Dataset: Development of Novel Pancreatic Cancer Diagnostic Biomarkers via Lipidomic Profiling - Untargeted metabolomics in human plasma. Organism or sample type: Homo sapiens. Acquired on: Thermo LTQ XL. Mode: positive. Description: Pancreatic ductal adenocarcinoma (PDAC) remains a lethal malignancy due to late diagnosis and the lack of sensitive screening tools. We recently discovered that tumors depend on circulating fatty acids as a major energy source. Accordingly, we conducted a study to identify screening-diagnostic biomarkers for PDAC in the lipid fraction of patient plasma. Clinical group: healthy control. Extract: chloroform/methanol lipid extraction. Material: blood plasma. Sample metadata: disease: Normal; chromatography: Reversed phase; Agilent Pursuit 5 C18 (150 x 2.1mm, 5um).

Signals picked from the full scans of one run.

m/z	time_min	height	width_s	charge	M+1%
83.046	0.22	7.1e5	7	-	-
83.046	0.52	6.7e5	6	-	-
83.046	0.73	7.6e5	4	-	-
83.046	0.82	6.4e5	4	-	-
83.046	0.95	7.1e5	4	-	-
199.169	1.09	1.1e6	59	-	-
260.193	1.09	6.5e5	6	-	-
185.116	1.09	5.3e5	2	-	-
121.122	1.10	5.8e7	50	-	-
62.068	1.10	8.1e5	3	-	-
138.906	1.16	1.3e6	3	-	-
80.947	1.17	2.2e6	5	-	-
96.921	1.17	1.2e6	2	-	-
281.171	1.22	3.3e6	17	-	-
136.047	1.22	1.5e6	5	-	-
301.140	1.23	1.4e7	15	1	17
203.052	1.23	8.1e6	10	-	-
114.066	1.23	1.8e6	12	-	-
83.046	1.24	1.2e7	12	-	-
219.026	1.27	3.0e6	10	-	-
140.068	1.27	1.7e6	7	-	-
90.976	1.28	5.3e6	10	-	-
158.963	1.28	4.2e6	10	-	-
226.951	1.28	3.8e6	9	-	-
118.086	1.28	3.1e6	13	-	-
242.924	1.28	2.0e6	6	-	-
106.950	1.28	1.7e6	8	-	-
317.114	1.28	3.8e6	11	-	-
116.070	1.28	1.3e6	9	-	-
157.083	1.35	2.8e6	17	-	-
132.101	1.36	7.4e6	15	-	-
166.085	1.36	3.2e6	10	-	-
245.135	1.40	2.9e6	3	-	-
145.017	1.44	1.6e6	10	-	-
205.075	1.45	1.8e6	9	-	-
195.148	1.46	2.4e6	4	-	-
415.144	1.49	1.4e6	3	-	-
135.101	1.53	1.2e6	7	-	-
207.158	1.55	4.6e6	5	-	-
229.140	1.55	4.5e6	6	-	-
